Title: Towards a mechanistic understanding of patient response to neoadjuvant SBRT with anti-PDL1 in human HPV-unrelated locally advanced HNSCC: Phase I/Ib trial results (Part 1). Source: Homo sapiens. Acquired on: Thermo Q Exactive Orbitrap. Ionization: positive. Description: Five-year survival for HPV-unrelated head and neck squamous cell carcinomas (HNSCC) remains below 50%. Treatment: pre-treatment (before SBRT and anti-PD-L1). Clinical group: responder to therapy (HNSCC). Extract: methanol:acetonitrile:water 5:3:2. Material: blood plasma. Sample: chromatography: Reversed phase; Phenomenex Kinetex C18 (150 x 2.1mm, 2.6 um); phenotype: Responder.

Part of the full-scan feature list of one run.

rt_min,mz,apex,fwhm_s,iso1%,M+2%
0.81,148.043,3.8e5,5,-,-
0.82,166.053,3.1e5,4,-,-
0.82,182.081,2.0e6,6,10,-
0.82,145.050,1.3e6,66,7,5
0.82,381.986,6.3e5,4,13,31
0.82,136.076,5.7e5,6,8,-
0.82,165.055,5.4e5,6,10,-
0.82,177.102,5.4e5,2,10,-
0.83,226.128,3.7e5,2,-,-
0.83,231.084,2.8e5,5,-,-
0.87,215.016,5.0e5,4,8,-
0.87,210.061,2.7e5,5,-,-
0.92,132.102,4.3e6,8,7,-
0.92,86.097,1.6e6,9,6,-
0.92,149.023,3.5e5,69,-,-
1.11,104.107,1.5e6,3,-,-
1.11,167.013,8.0e5,17,5,-
1.11,125.986,5.0e5,51,-,-
1.11,151.035,3.4e5,38,11,-
1.11,143.040,2.8e5,35,-,-
1.18,99.532,3.7e5,52,-,-
1.18,158.003,3.2e5,50,-,-
1.19,166.086,3.0e6,12,10,-
1.19,120.081,1.5e6,11,10,-
1.34,143.997,3.5e5,51,-,-
1.39,100.076,6.1e6,15,6,-
1.39,90.527,6.9e5,53,-,-
1.46,176.972,2.9e5,29,-,-
1.57,158.961,9.8e5,29,-,-
1.57,199.069,9.7e5,11,7,-
1.57,288.004,6.3e5,14,-,-
1.57,199.988,5.4e5,26,-,-
1.57,182.985,3.8e5,46,-,-
1.57,113.964,3.5e5,53,-,-
1.57,128.951,3.5e5,41,-,-
1.57,186.956,2.9e5,35,-,-
1.60,171.993,3.0e5,25,-,-
1.68,177.087,1.7e7,18,7,1
1.68,104.107,1.6e6,11,-,-
1.68,205.082,1.5e6,14,-,-
1.68,344.014,4.4e5,11,-,-
1.68,367.991,4.1e5,13,12,-
1.68,522.089,3.3e5,12,23,-
1.68,194.118,3.3e5,2,-,-
1.68,279.159,2.8e5,68,-,-
1.68,187.071,5.8e6,8,7,-
1.68,159.076,1.8e6,10,7,-
1.68,102.055,1.1e6,19,-,-
1.68,381.986,5.4e5,13,16,33
1.68,134.045,3.7e5,15,-,-
1.68,131.082,3.5e5,18,-,-
1.71,146.118,1.3e6,2,8,-
1.71,195.123,7.6e5,6,-,-
1.71,100.113,3.5e5,2,-,-
1.72,185.128,1.0e6,2,10,-
1.72,129.066,7.9e5,9,-,-
1.72,205.097,3.6e7,1,13,-
1.72,188.070,3.2e7,1,12,1
1.72,239.149,9.9e5,2,-,-
1.72,146.060,9.4e5,1,-,-
1.72,159.092,7.7e5,1,-,-
1.72,290.160,5.1e5,1,-,-
1.72,550.099,5.1e5,1,-,-
1.72,227.079,5.0e5,1,-,-
1.72,132.081,4.7e5,1,15,-
1.72,118.065,4.2e5,1,-,-
1.72,144.081,4.2e5,1,-,-
1.72,219.043,3.3e5,1,-,-
1.72,130.065,2.7e5,1,-,-
1.73,111.040,4.5e5,8,-,-
1.73,261.144,2.8e5,1,-,-
1.74,300.202,5.8e5,2,14,-
1.74,283.175,3.3e5,2,-,-
1.74,302.019,3.6e5,11,-,-
1.74,638.100,2.8e5,6,31,-
1.75,293.098,2.8e7,9,11,2
1.75,346.009,6.2e6,11,11,2
1.75,315.080,4.2e6,6,11,2
1.75,235.092,4.0e6,10,10,1
1.75,214.063,2.0e6,1,12,32
1.75,210.091,1.5e6,1,12,-
1.75,102.034,1.4e6,8,-,-
1.75,119.082,1.3e6,19,-,-
1.75,371.020,9.9e5,8,-,-
1.75,344.228,8.2e5,1,14,-
1.75,160.060,6.9e5,11,6,-
1.75,110.020,6.6e5,7,-,-
1.75,154.990,4.9e5,23,-,-
1.75,329.030,4.0e5,7,14,-
1.75,189.087,2.9e5,7,-,-
1.75,132.066,2.8e5,11,-,-
1.75,246.170,4.8e5,2,-,-
1.75,118.050,4.7e5,15,-,-
1.75,388.254,4.3e5,2,-,-
1.76,432.280,3.0e5,1,-,-
1.77,114.092,4.6e5,9,7,-
1.77,160.133,4.4e5,2,-,-
1.78,265.118,2.3e6,2,14,-
1.81,138.055,6.9e5,3,-,-
1.81,274.092,3.5e5,2,-,-
1.81,144.066,3.3e5,54,-,-
1.81,253.097,5.8e6,3,16,-
1.81,84.058,4.7e5,5,-,-
1.83,271.108,4.7e6,3,16,-
1.83,210.091,5.2e5,3,-,-
1.83,180.081,4.4e5,3,-,-
1.83,218.211,3.9e5,3,-,-
1.83,254.081,3.7e5,2,-,-
1.83,213.142,3.5e5,4,-,-
1.84,431.145,5.4e5,2,25,-
1.84,299.085,6.6e5,2,15,-
1.84,316.165,4.2e5,2,-,-
1.85,413.134,4.1e5,2,22,-
1.85,344.142,2.8e5,2,-,-
1.86,76.040,1.0e6,81,-,-
1.86,114.074,9.4e5,7,-,-
1.86,122.547,7.1e5,10,-,-
1.86,94.046,5.8e5,7,-,-
1.86,288.217,5.7e5,2,-,-
1.86,137.132,4.1e5,3,-,-
1.86,139.018,3.4e5,11,-,-
1.86,86.097,2.8e5,7,-,-
1.86,111.021,2.7e5,16,-,-
1.88,628.194,3.7e5,7,55,38
1.88,568.339,2.6e5,6,32,-
1.88,494.324,3.1e6,5,27,-
1.88,118.087,1.6e6,6,6,-
1.88,522.355,1.4e6,6,31,-
1.89,360.137,5.4e5,3,-,-
1.89,268.104,2.7e5,23,-,-
1.89,213.196,9.7e5,3,13,-
1.89,246.243,4.9e5,3,17,-
1.90,524.371,4.4e6,9,29,5
1.90,255.112,4.4e6,2,16,-
1.90,520.339,2.5e6,5,30,-
1.90,298.155,1.7e6,2,16,-
1.90,101.071,8.0e5,14,6,-
1.90,505.186,6.6e5,2,28,-
1.90,163.133,4.9e5,3,-,-
1.90,275.079,4.3e5,2,18,-
1.90,314.232,3.6e5,3,22,-
1.90,300.170,3.2e5,3,-,-
1.91,253.097,2.2e7,2,15,1
1.91,74.097,4.1e6,12,-,-
1.91,210.091,1.9e6,2,15,-
1.91,254.081,1.8e6,3,16,-
1.91,180.081,1.2e6,2,14,-
1.91,236.070,7.2e5,2,14,-
1.91,84.081,1.7e6,18,-,-
1.91,97.077,1.2e6,12,7,-
1.92,83.061,1.0e8,13,5,-
1.92,84.058,8.5e5,13,6,-
1.92,102.128,6.2e5,12,-,-
1.92,183.078,4.4e5,3,-,-
1.93,316.248,5.5e5,3,18,-
1.93,102.067,2.6e5,12,-,-
1.95,104.107,6.5e5,7,-,-
1.95,544.339,3.9e6,6,32,7
1.95,171.149,3.2e5,5,-,-
1.95,244.190,2.6e5,3,-,-
1.96,496.339,3.7e7,7,27,5
1.96,703.574,3.2e6,10,43,11
1.96,184.073,1.3e6,9,-,-
1.96,518.321,7.5e5,7,31,-
1.96,701.558,7.3e5,9,49,-
1.96,79.022,5.7e5,5,-,-
1.96,675.543,4.7e5,9,42,12
1.96,510.355,4.1e5,8,34,-
1.96,239.118,3.8e5,4,20,-
1.96,343.285,3.5e5,7,54,-
1.96,226.180,3.1e5,3,19,-
1.97,274.274,1.4e6,4,21,-
1.97,194.096,1.1e6,3,16,-
1.97,186.131,5.9e5,10,14,-
1.97,238.099,5.7e5,4,9,-
1.97,780.552,4.9e5,10,-,-
1.97,192.081,3.3e5,3,-,-
1.97,144.982,3.3e5,11,-,-
1.97,342.264,2.7e5,4,34,-
1.98,237.102,8.4e7,4,16,1
1.98,473.197,3.0e6,3,32,6
1.98,282.160,2.5e6,4,19,-
1.98,259.084,1.3e6,3,-,-
1.99,241.227,1.0e6,4,-,-
2.00,758.568,9.5e6,9,46,-
2.00,760.583,7.0e6,9,45,12
2.00,782.568,3.5e6,9,48,-
2.00,786.599,3.3e6,9,47,17
2.00,746.568,1.5e6,9,45,-
2.00,734.568,1.4e6,9,46,-
2.00,784.583,1.4e6,9,47,-
2.00,806.568,9.3e5,9,53,-
2.00,748.584,9.1e5,6,43,-
2.00,774.599,8.5e5,8,51,13
2.00,772.584,7.6e5,7,48,-
2.00,495.179,4.6e5,3,-,-
2.00,720.553,4.4e5,9,43,-
2.00,310.191,4.3e5,4,19,-
2.00,223.096,3.6e5,3,-,-
2.00,756.553,3.5e5,8,51,-
